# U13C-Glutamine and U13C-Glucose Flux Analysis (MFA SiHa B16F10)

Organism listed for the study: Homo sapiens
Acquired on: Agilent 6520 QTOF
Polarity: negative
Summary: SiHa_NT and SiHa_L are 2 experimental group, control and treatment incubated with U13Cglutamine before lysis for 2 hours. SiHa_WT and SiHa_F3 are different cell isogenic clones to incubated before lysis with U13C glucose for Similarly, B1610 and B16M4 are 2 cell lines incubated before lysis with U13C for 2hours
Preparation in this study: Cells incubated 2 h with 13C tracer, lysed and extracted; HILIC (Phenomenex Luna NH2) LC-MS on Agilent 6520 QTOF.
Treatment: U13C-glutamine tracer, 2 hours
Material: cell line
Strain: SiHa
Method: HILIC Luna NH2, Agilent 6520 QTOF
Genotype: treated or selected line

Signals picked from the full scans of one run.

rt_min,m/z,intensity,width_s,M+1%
17.04,305.069,1.5e4,21,-
17.04,633.127,1.0e4,20,29
17.04,649.101,7.3e3,23,31
17.09,611.145,6.4e4,22,29
17.09,272.090,5.8e3,32,16
17.11,306.078,6.2e4,62,14
17.11,616.161,5.1e3,21,26
17.11,305.572,4.9e3,19,-
17.14,370.021,7.8e3,21,-
17.14,436.971,3.4e3,32,-
17.17,476.836,3.3e3,20,-
17.19,174.949,4.1e4,21,-
17.19,372.860,6.0e3,19,-
17.19,236.912,3.6e3,16,-
17.19,313.892,3.6e3,15,-
17.19,235.915,3.6e3,15,-
17.21,234.916,3.1e4,17,-
17.21,263.006,1.4e4,36,-
17.21,294.885,1.1e4,19,-
17.21,390.868,6.3e3,16,22
17.24,312.892,2.1e4,17,-
17.24,252.925,1.6e4,16,-
17.24,330.902,8.6e3,18,21
17.24,314.891,4.5e3,17,-
17.24,398.861,4.1e3,27,-
17.26,272.876,5.4e3,16,-
17.27,414.874,3.2e3,14,-
17.42,350.858,5.5e3,18,-
17.46,176.900,6.5e3,11,-
17.49,194.908,4.5e4,16,-
17.49,272.882,1.6e4,20,21
17.51,195.907,7.8e3,18,-
17.51,196.908,5.0e3,25,-
17.52,116.929,5.8e3,17,15
17.52,247.057,4.7e3,24,-
17.57,285.076,7.2e3,15,-
17.59,303.085,1.4e4,22,-
17.67,214.912,3.6e3,6,14
17.72,194.937,7.8e3,12,-
17.82,156.947,6.4e3,76,7
18.01,422.088,6.1e3,20,26
18.19,579.026,9.4e3,20,20
18.19,402.995,3.6e3,22,-
18.27,205.037,3.9e3,21,-
18.29,114.020,5.6e3,20,-
18.32,195.034,5.6e4,21,-
18.32,196.037,1.7e4,21,-
18.32,194.031,1.6e4,21,-
18.32,111.010,9.8e3,20,17
18.32,299.008,3.5e3,19,-
18.34,191.021,1.4e5,21,9
18.34,115.024,6.6e3,21,-
18.36,294.994,7.9e3,21,18
18.36,129.021,4.1e3,22,18
18.39,197.039,3.8e3,21,-
18.64,270.932,3.6e3,24,-
18.67,194.932,5.5e3,12,-
18.71,248.871,3.6e3,146,-
18.72,440.133,2.6e4,21,25
18.74,212.912,3.3e3,94,-
18.74,402.012,3.2e3,19,-
18.76,192.905,8.4e3,298,-
18.77,132.938,7.9e3,222,-
18.92,194.931,5.1e3,20,-
18.99,402.996,1.0e4,21,16
19.02,194.939,5.2e3,22,-
19.09,463.979,7.3e3,19,15
19.11,426.023,3.9e4,20,14
19.12,286.913,4.3e3,133,-
19.16,503.999,4.8e3,19,-
19.21,194.939,5.5e3,8,-
19.22,270.932,3.7e3,58,-
19.32,114.927,3.8e3,222,-
19.42,216.053,5.3e3,21,-
19.44,302.053,6.5e4,21,14
19.44,240.053,1.6e4,21,14
19.46,320.064,1.2e5,21,13
19.46,342.045,5.3e3,19,15
19.47,424.037,5.3e3,20,-
19.47,325.080,3.3e3,20,-
19.49,358.019,1.0e4,19,15
19.49,188.904,3.5e3,153,-
19.71,194.933,5.0e3,20,-
19.74,338.988,3.6e3,25,-
19.82,210.916,1.2e4,314,-
19.96,442.017,5.9e3,21,-
20.12,371.540,4.0e3,21,31
20.14,194.933,5.1e3,12,-
20.16,306.077,2.8e4,178,-
20.31,194.938,5.2e3,21,-
20.42,194.905,3.9e3,21,-
20.44,212.912,3.5e3,150,-
20.54,270.882,1.1e4,329,-
20.56,270.932,3.4e3,52,-
20.67,194.938,5.4e3,12,-
20.71,272.882,3.3e3,230,-
20.74,307.080,4.2e3,155,-
20.79,481.978,1.6e4,23,-
20.79,402.012,8.9e3,21,-
20.79,519.931,7.8e3,21,-
